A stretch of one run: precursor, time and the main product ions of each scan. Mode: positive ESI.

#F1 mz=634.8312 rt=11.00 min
158.965 29
185.134 11
226.952 100
228.952 11
294.945 10
300.956 12
362.929 54
430.911 37
498.898 20
632.534 13

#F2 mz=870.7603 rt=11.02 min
226.951 16
438.503 52
439.505 27
441.299 63
442.302 25
443.297 12
455.314 100
456.318 16
592.267 8
593.270 10

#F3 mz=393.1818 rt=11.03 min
129.989 71
198.963 76
226.954 100
243.927 57
261.143 57
265.187 58
307.074 57
325.238 62
391.187 65
391.292 62

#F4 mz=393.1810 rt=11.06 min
139.136 52
149.019 86
172.115 58
197.971 52
226.958 100
232.994 55
256.913 53
305.094 49
362.694 54
391.058 53

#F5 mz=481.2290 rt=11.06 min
173.042 12
206.873 9
207.030 10
243.946 10
276.162 10
278.099 16
392.267 10
441.299 100
442.299 33
479.344 11

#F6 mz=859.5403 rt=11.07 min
226.950 29
227.965 11
380.243 10
430.915 14
438.499 79
439.499 13
441.296 100
442.298 45
455.318 12
859.544 46

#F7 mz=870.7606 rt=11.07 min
226.951 25
438.503 100
439.507 23
441.295 85
442.305 23
455.312 66
456.317 15
457.317 11
593.279 12
594.266 12

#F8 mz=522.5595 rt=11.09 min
243.152 12
270.310 18
271.322 11
278.239 12
300.989 16
302.224 15
455.313 100
456.316 14
483.011 12
492.558 17

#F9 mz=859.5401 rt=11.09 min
158.965 10
226.950 56
289.244 11
438.505 43
439.506 25
441.298 100
442.302 17
447.923 10
634.872 10
859.537 43

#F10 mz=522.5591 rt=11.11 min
108.081 18
184.885 31
227.029 14
233.076 15
270.318 28
320.868 23
337.855 22
455.310 100
456.323 40
520.573 18

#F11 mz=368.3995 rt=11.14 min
167.003 69
184.885 67
216.907 75
252.875 100
282.320 79
293.203 62
322.871 67
325.328 66
345.245 66
366.356 87

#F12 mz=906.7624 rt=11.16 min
158.964 16
226.953 100
362.923 23
498.899 14
566.895 14
626.296 18
634.874 35
770.853 15
903.571 39
904.562 32

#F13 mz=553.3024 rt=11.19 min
130.157 4
226.950 6
385.280 5
441.212 12
442.223 5
497.278 100
498.279 33
550.628 22
551.354 46
551.630 9

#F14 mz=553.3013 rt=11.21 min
226.956 3
441.217 6
497.278 100
498.280 35
499.283 7
499.333 4
518.332 3
550.629 23
551.354 24
551.629 9

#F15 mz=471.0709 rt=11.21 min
116.054 26
118.048 18
172.116 100
266.965 18
337.138 20
433.094 18
434.196 18
469.284 27
469.329 100
469.383 56

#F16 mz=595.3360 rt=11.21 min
187.060 10
311.304 10
323.120 10
362.924 16
441.221 32
456.297 12
497.278 100
498.281 41
525.294 15
553.342 24

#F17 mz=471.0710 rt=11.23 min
116.053 27
128.142 15
172.114 48
197.975 14
226.950 10
265.963 14
363.174 11
468.316 13
469.328 100
469.385 19

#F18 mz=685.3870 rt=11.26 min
150.126 17
261.189 10
271.075 13
299.254 9
425.044 10
486.919 11
562.381 10
597.331 10
682.421 10
683.438 100

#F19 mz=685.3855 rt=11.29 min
150.130 14
226.950 12
226.975 10
562.403 10
597.514 12
682.441 10
683.432 100
683.524 15
683.655 20
683.702 11

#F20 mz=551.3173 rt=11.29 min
188.071 46
195.096 46
255.163 49
265.960 64
282.968 46
294.110 46
481.265 100
518.433 50
549.391 78
549.445 46

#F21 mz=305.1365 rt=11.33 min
91.055 39
156.972 33
175.074 40
212.237 54
248.752 39
290.172 39
303.104 33
303.140 100
303.181 50
303.231 34

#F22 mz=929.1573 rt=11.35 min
226.948 89
355.066 100
356.073 89
362.921 59
403.283 72
430.902 64
510.562 57
566.880 67
653.296 67
657.543 91

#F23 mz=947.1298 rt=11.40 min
226.952 37
362.921 18
430.916 20
541.120 25
549.279 19
584.286 26
611.281 17
671.308 21
945.197 100
945.582 22

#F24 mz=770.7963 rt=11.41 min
158.018 14
201.133 15
209.151 16
226.950 100
362.926 24
430.914 50
498.899 42
566.898 25
636.424 20
740.402 17

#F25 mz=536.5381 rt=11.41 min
158.965 54
228.230 65
265.961 70
469.328 69
470.318 68
521.809 61
533.584 100
534.271 63
534.358 71
534.562 56

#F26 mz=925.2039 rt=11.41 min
223.060 67
226.951 92
341.020 96
355.068 100
356.068 59
430.091 59
445.119 78
446.120 64
645.225 60
921.990 75

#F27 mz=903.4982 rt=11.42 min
226.952 44
521.252 38
537.247 31
538.257 85
539.263 40
565.245 66
581.275 39
607.254 31
625.265 100
626.267 45

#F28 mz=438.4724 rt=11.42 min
149.024 65
172.116 63
201.094 57
215.101 64
300.960 61
303.142 67
354.321 69
371.165 100
375.214 65
400.172 63

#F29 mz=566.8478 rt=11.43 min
158.965 28
226.952 100
228.958 10
243.199 11
282.312 23
362.928 70
363.922 13
430.912 44
519.458 11
536.339 10

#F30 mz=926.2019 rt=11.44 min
147.067 48
226.951 100
281.055 71
355.066 82
356.070 50
357.068 51
362.925 53
371.104 58
373.101 53
403.287 48

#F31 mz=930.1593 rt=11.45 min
226.951 100
270.308 65
311.301 70
356.089 70
456.841 74
537.901 66
568.265 79
658.542 49
926.543 80
927.543 48

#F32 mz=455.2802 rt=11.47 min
141.133 20
256.264 23
300.972 20
320.862 21
387.259 16
413.274 38
419.279 19
452.519 100
453.299 27
453.518 37

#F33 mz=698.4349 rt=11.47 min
158.964 25
226.951 100
276.086 15
294.938 16
362.922 20
430.912 29
430.974 16
498.902 17
566.887 32
696.641 20

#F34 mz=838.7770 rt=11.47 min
158.962 20
226.951 100
294.936 13
296.938 10
336.916 10
430.909 24
498.908 15
566.883 41
702.855 18
771.491 22

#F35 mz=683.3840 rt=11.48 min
158.965 79
171.072 70
173.150 64
198.218 63
285.020 76
302.227 75
341.850 61
407.231 82
447.898 61
520.583 100

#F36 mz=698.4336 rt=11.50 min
158.966 40
226.950 100
311.294 41
312.298 27
362.922 38
430.915 65
498.903 29
566.893 27
695.591 22
696.642 25

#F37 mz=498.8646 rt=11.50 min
158.965 9
170.202 9
226.952 100
362.932 17
455.315 25
456.132 10
495.573 12
496.324 25
496.395 9
496.551 13

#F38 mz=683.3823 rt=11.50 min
150.128 79
198.961 81
226.949 84
248.169 70
379.921 89
447.921 68
613.330 65
614.312 70
681.417 78
681.623 100

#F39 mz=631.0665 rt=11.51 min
129.996 23
158.964 74
226.952 86
362.926 100
363.928 31
430.917 100
598.408 34
627.504 26
628.417 28
629.531 27

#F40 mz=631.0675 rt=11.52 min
158.965 58
226.952 63
227.961 30
336.227 27
362.930 100
430.916 97
431.917 30
598.385 29
627.479 31
629.432 32

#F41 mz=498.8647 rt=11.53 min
118.893 13
156.993 11
158.964 29
226.952 100
227.948 12
362.926 34
430.911 14
455.318 35
456.315 15
497.325 25

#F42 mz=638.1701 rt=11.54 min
158.966 24
226.950 60
265.959 32
283.264 28
362.927 100
430.915 79
507.144 30
634.109 57
635.109 52
636.102 33

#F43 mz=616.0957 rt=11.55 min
267.001 39
268.998 45
355.068 54
357.068 99
358.071 50
375.075 38
613.182 100
613.338 58
614.185 68
614.338 37

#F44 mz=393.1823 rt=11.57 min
158.968 80
187.148 76
243.950 80
257.080 80
271.317 75
349.175 78
390.260 71
391.129 95
391.196 87
391.231 100

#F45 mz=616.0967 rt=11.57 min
267.000 33
283.051 24
286.010 22
356.071 41
357.064 29
358.069 35
612.184 33
613.184 100
613.346 29
614.184 26

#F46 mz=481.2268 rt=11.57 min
130.155 19
141.127 19
243.940 31
256.267 19
268.141 21
441.295 100
462.500 22
475.311 22
479.244 27
479.377 27

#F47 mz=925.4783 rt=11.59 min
226.952 64
499.243 56
515.243 82
516.248 58
521.252 100
571.241 85
588.225 66
799.552 73
800.563 67
922.000 57

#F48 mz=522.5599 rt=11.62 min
121.925 69
225.115 73
270.311 67
369.130 68
431.280 65
455.313 100
456.325 68
478.208 79
520.550 61
520.810 72

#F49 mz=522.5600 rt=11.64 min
185.982 69
188.989 64
316.153 65
483.333 80
485.308 68
485.676 62
496.797 69
519.388 100
519.809 75
520.562 78

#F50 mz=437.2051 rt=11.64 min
150.126 61
184.906 76
212.241 64
224.885 61
267.053 59
354.122 61
371.164 73
434.215 64
434.383 69
435.269 100

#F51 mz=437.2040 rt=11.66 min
149.026 49
206.936 52
243.943 52
299.019 53
300.957 89
355.283 49
371.159 100
384.020 61
434.143 54
435.217 89

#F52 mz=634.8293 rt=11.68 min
158.965 21
226.952 100
294.936 14
362.927 71
430.916 62
461.707 10
498.900 20
631.118 17
631.443 13
633.112 14

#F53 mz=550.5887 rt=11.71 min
107.969 57
130.160 93
226.949 61
270.332 50
348.139 52
408.228 52
481.266 100
508.533 62
547.314 87
548.415 52

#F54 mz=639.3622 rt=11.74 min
122.097 59
132.992 51
283.267 64
284.265 53
295.942 53
439.312 63
445.417 57
553.298 59
606.326 58
637.393 100

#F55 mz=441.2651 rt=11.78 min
155.069 55
295.199 52
304.987 53
316.181 53
371.156 81
394.718 52
438.238 100
438.505 57
439.235 54
439.507 100

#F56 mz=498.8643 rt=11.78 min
158.964 17
184.893 9
226.950 100
294.937 10
362.923 20
455.313 13
456.302 9
457.127 8
496.328 11
496.557 11

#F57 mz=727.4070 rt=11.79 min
226.955 59
252.873 43
311.301 54
592.801 40
657.377 46
685.440 100
724.485 61
725.402 46
725.671 40
725.778 53

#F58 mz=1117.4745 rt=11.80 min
172.115 28
217.106 49
226.945 16
362.933 18
471.104 100
472.107 16
473.100 42
474.111 18
475.103 23
947.529 16

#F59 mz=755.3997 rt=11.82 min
265.965 4
695.350 5
696.345 5
710.380 46
711.381 100
712.380 56
713.385 22
714.386 5
752.405 4
753.488 4

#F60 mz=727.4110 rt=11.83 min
157.137 52
226.953 58
372.038 60
376.221 55
442.324 62
557.405 51
686.432 100
723.401 53
724.667 64
725.676 53

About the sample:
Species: Cyanobacteria
Instrument: maXis
Preparation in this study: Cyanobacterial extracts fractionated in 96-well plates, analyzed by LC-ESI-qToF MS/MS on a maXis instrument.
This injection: method: LC-ESI-qToF MS/MS, maXis
Project: Cyanobacteria
